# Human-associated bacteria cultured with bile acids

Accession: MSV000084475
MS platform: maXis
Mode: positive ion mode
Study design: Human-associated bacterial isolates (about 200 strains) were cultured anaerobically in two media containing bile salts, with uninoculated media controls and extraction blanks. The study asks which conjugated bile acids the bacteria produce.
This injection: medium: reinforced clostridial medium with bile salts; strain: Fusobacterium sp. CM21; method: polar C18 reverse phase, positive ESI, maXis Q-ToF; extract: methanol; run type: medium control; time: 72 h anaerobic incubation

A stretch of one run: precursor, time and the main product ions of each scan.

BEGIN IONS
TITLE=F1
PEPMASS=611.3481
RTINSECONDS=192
245.1032 100
583.3234 22
296.1908 18
197.1174 16
342.1739 14
169.1211 14
246.1070 14
120.0634 9
395.2617 9
86.0775 9
367.2690 8
355.1549 7
455.2580 7
84.0253 6
396.2684 6
492.3140 6
584.3235 5
555.3266 5
227.0944 5
343.1783 5
181.0827 5
427.2691 4
END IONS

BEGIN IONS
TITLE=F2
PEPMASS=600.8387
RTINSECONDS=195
217.1214 100
189.0745 43
120.0637 39
86.0413 34
340.1218 25
229.1486 20
190.0853 18
245.1113 18
489.2448 18
235.0996 17
360.1872 16
346.7181 15
302.1456 15
171.0645 15
514.8790 14
371.1126 13
455.2719 12
211.1393 12
361.1821 12
595.3215 12
310.7313 12
590.7120 12
END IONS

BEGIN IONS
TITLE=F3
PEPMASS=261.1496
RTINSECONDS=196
120.0632 100
188.1310 30
216.1279 15
84.9413 15
86.0755 13
113.0194 11
105.0517 9
114.0730 8
148.0606 7
110.0582 6
261.1494 5
152.0938 5
171.1308 5
124.0574 4
130.0490 4
133.9137 4
157.9988 4
85.0228 4
153.1135 4
196.9283 4
199.0896 4
132.0686 4
END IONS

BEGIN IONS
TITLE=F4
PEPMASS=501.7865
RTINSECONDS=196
229.1409 100
383.2201 43
185.1537 36
217.1215 28
245.1196 23
155.0679 19
116.0523 19
136.0575 19
408.1872 17
414.1761 17
213.1459 16
230.1472 16
173.0775 16
286.1678 16
380.1846 15
327.1089 14
147.9862 13
400.7296 13
384.2246 13
331.1929 13
431.6539 12
330.1326 12
END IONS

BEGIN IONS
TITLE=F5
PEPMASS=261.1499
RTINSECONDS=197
120.0635 100
188.1316 22
114.0736 11
216.1218 11
105.0520 8
132.0632 7
189.1369 7
233.1551 6
113.0181 6
86.0769 6
261.1533 5
103.0361 5
121.0637 4
152.9624 4
114.0189 3
166.8918 3
124.0576 3
196.9655 3
84.0726 3
129.0600 3
130.0488 3
140.9701 3
END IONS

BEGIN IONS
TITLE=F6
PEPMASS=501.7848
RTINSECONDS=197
229.1442 100
86.0776 53
136.0584 50
383.2238 44
213.1486 39
185.1514 33
155.0665 33
286.1632 31
120.0609 28
245.1173 25
399.1935 23
217.1185 21
252.1234 18
268.1496 16
183.1380 15
214.1525 15
384.2290 15
337.2119 14
246.1207 13
186.1552 13
490.5301 13
376.2129 13
END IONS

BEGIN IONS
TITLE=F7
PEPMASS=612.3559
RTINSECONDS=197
171.1358 100
199.1308 93
344.1725 67
245.1043 58
583.3248 46
227.0949 43
455.2573 29
472.2893 28
342.1782 27
189.0741 25
148.0457 24
345.1801 22
229.1421 21
201.1117 19
296.1898 18
247.1487 18
209.0792 17
427.2754 17
169.1208 17
197.1174 16
229.1090 16
183.1341 16
END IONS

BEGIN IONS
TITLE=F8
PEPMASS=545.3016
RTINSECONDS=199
229.1420 100
383.2311 56
173.1138 55
201.1126 45
300.1845 41
116.0538 37
155.0643 32
245.1194 29
286.1647 27
399.1954 26
384.2273 24
183.1343 23
530.2901 20
86.0762 20
84.0275 19
261.1119 18
244.1198 18
271.1323 16
203.1179 16
202.1247 16
235.1325 15
407.6761 15
END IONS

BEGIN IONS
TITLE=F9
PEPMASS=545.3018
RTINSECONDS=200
229.1437 100
383.2250 75
173.1144 69
201.1135 60
300.1826 43
136.0572 32
202.1195 28
155.0656 27
337.2157 26
245.1183 25
235.1340 25
233.1131 24
116.0526 24
342.1786 21
86.0784 21
261.1100 19
217.1271 19
365.2028 17
120.0636 16
284.1392 16
327.1944 16
210.1141 15
END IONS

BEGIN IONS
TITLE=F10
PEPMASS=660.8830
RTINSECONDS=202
344.1758 100
227.0913 72
296.1883 56
583.3242 35
455.2708 31
229.1076 30
86.0778 28
199.0963 26
345.1762 22
247.1171 21
584.3185 21
245.1143 19
342.1735 15
395.2638 14
355.1573 14
358.2056 13
169.1225 13
197.1170 13
427.2598 12
472.2379 12
102.0361 10
472.2936 10
END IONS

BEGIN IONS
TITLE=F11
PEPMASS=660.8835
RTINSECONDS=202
344.1766 100
227.0917 48
296.1897 34
583.3214 25
199.0941 17
345.1782 17
395.2620 16
584.3239 15
197.1168 12
342.1696 9
86.0778 9
455.2635 9
326.1641 8
169.1223 8
355.0385 8
101.0543 7
245.1061 7
229.1072 7
456.2653 7
472.2667 6
396.2688 5
637.3816 5
END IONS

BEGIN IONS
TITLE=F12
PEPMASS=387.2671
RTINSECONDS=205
205.1195 100
178.1076 22
206.1228 19
133.0178 8
155.0713 8
173.9668 7
208.1000 6
210.8792 6
225.1435 6
195.0984 6
131.9792 5
140.0520 5
235.0093 5
346.8517 5
334.6658 5
257.9312 5
365.0750 5
199.0790 4
319.0382 4
196.8885 4
318.9569 4
130.0439 4
END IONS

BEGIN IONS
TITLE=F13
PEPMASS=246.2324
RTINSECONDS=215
246.2333 100
228.2224 23
106.0677 19
88.0550 13
120.0631 8
154.0653 5
89.0573 4
102.0726 4
205.0962 4
102.9513 3
152.1016 3
228.1848 3
206.9292 3
90.0630 3
84.0623 2
182.9764 2
107.0421 2
98.9574 2
174.8490 2
203.9244 2
186.9060 2
142.9916 2
END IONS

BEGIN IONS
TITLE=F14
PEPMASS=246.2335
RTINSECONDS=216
246.2309 100
88.0567 36
228.2190 31
106.0663 18
102.0731 13
184.1931 12
84.9382 9
154.0587 8
148.0986 8
89.0588 7
87.9959 6
125.0544 6
158.9814 5
137.9514 5
202.2100 5
117.9193 5
171.8391 5
83.9592 5
86.0411 5
87.0253 5
192.8722 4
86.9557 4
END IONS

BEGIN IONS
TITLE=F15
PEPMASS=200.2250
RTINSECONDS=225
200.2244 100
116.1253 48
176.9661 24
101.9221 24
128.9342 17
157.0620 15
188.0287 14
135.9874 13
115.9602 12
158.9503 12
78.8998 11
80.9697 11
132.9433 11
174.0245 11
187.0065 10
112.9040 10
85.0464 9
110.0798 9
156.9654 9
135.9289 8
182.9859 6
96.9173 5
END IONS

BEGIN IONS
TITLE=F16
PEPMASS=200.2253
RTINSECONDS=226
200.2225 100
116.1257 41
158.9548 17
115.0358 12
117.1225 11
141.9504 11
76.9073 11
140.9422 10
174.9584 10
164.9284 10
131.0468 9
133.0050 9
184.0661 8
165.9827 8
88.9609 8
194.8966 7
114.9862 7
185.0694 7
92.9249 7
124.0595 7
154.9893 6
178.9596 6
END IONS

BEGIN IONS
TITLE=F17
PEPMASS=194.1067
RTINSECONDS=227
135.0291 100
107.0301 42
136.0355 20
143.9345 9
140.9357 8
108.0348 7
154.0581 6
151.9650 6
98.9695 6
177.0281 6
166.0013 5
133.9513 5
186.9214 5
105.0520 5
192.0821 5
101.9300 5
END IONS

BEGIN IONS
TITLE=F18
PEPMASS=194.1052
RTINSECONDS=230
135.0275 100
107.0350 18
136.0337 18
194.1049 12
84.0368 10
174.0382 9
108.0371 8
120.0616 8
87.9905 7
110.0770 7
105.0273 7
125.0519 6
188.9086 6
131.9926 6
151.0948 5
84.9398 5
123.0739 5
163.0961 5
144.9632 4
140.0332 4
END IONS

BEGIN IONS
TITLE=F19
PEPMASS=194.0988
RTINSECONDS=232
135.0286 100
107.0307 87
136.0741 11
77.0191 10
108.0379 9
98.9375 9
97.9728 8
116.9156 8
90.0123 7
94.0088 7
174.8627 7
160.8934 6
123.0023 6
136.0341 5
120.0669 5
125.0496 5
158.0112 4
END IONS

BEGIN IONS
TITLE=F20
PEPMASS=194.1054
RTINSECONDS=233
135.0291 100
107.0325 37
194.1042 12
187.9317 10
112.0430 9
149.0872 8
96.9808 8
105.0489 7
136.0246 6
192.0916 6
168.9874 6
128.0016 6
175.9761 6
144.9169 6
79.0336 6
133.0563 5
140.9374 5
185.9581 4
187.0940 4
153.9485 3
END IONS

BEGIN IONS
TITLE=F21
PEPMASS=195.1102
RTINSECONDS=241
135.0275 100
107.0312 34
84.9403 14
123.0639 9
133.9141 8
128.0479 7
128.9717 7
163.0654 6
195.1063 6
137.0283 6
140.9345 6
154.0602 6
152.0623 5
105.9776 5
169.1180 4
109.0822 4
138.0381 4
143.0872 4
107.0516 4
157.9467 4
135.1019 3
END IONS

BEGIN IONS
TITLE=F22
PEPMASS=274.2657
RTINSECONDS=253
274.2664 100
256.2645 18
84.9420 15
88.0543 14
200.9235 10
233.0918 10
248.0350 9
136.9167 9
218.0936 9
145.0463 8
103.0772 8
176.9221 8
211.9680 8
91.0337 7
213.0197 7
117.9790 7
188.9637 7
192.9885 7
106.0673 7
154.0011 7
102.0731 7
233.0715 6
END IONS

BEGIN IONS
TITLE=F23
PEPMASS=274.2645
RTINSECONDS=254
274.2652 100
88.0564 20
106.0691 14
256.2523 14
102.0726 6
230.2365 5
84.9387 3
257.2626 2
255.1303 2
166.0711 1
221.8820 1
198.2182 1
213.2229 1
154.9960 1
158.9109 1
231.2386 1
185.9271 1
185.1937 1
86.9380 1
174.8883 1
238.2444 1
253.0289 1
END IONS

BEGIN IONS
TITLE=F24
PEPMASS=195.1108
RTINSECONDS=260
135.0278 100
107.0313 40
98.0424 12
136.0354 8
98.9605 8
144.9045 8
176.8944 7
137.0759 7
141.0075 7
192.9914 7
124.0387 7
140.9389 7
99.0455 6
138.0773 6
133.0188 6
91.0337 6
175.9734 6
161.9944 5
139.0227 5
END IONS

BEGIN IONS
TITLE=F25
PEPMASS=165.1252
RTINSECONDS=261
84.9397 100
120.0636 25
103.0351 12
114.0182 12
101.0133 11
143.9856 8
102.9517 8
112.9925 7
85.0089 7
123.0274 7
96.0629 7
97.9737 6
124.0753 6
94.0022 6
130.0448 6
94.9756 6
79.0357 6
107.0308 5
123.9919 5
125.0668 5
163.0814 5
98.1238 5
END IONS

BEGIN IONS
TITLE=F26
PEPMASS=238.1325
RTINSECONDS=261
178.1087 100
238.1335 14
136.0944 12
107.0549 11
133.0491 11
148.0621 10
149.0655 8
94.0467 8
136.9058 7
120.0489 7
198.9631 6
211.9330 5
136.0692 5
179.1122 5
203.0241 5
150.1176 5
168.9116 5
102.9521 5
91.0364 5
137.1003 5
199.0095 4
165.0307 4
END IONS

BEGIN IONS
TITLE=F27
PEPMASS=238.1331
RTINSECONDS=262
178.1083 100
136.0961 28
148.0595 16
84.9431 12
179.1117 12
91.0364 11
109.0444 11
161.0050 8
144.9127 7
192.8886 7
238.1327 7
149.0429 7
152.9949 7
199.0123 6
167.9795 6
106.9454 6
179.0863 6
200.8955 5
212.8262 5
116.8986 5
138.9907 5
140.0009 5
END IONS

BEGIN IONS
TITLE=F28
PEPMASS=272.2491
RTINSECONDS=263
256.2544 100
254.2374 95
106.0683 90
88.0554 53
100.0556 35
122.0532 14
251.9374 14
206.9225 13
173.0467 12
86.0387 12
154.9882 12
270.1337 11
84.9421 11
212.2232 11
80.9252 10
249.0696 10
211.0980 9
270.1822 9
158.9131 9
224.9252 8
222.8555 8
144.9030 7
END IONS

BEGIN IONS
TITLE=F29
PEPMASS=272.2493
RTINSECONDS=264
254.2382 100
256.2572 39
100.0575 30
88.0573 29
106.0697 27
86.0410 26
255.2382 17
85.0858 15
210.9086 8
206.9177 8
247.0219 7
140.9372 7
156.0174 7
176.9218 6
188.9041 6
153.0573 6
156.9636 6
269.0878 6
106.9927 6
164.9434 6
184.9143 6
186.2103 6
END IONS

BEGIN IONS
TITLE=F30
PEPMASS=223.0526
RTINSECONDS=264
209.0036 100
207.0243 74
208.0181 49
131.0077 40
190.9866 34
90.9275 28
107.0314 28
177.0594 26
194.9743 26
122.9893 25
171.0140 23
174.9665 22
177.9957 22
210.9968 21
116.9549 19
END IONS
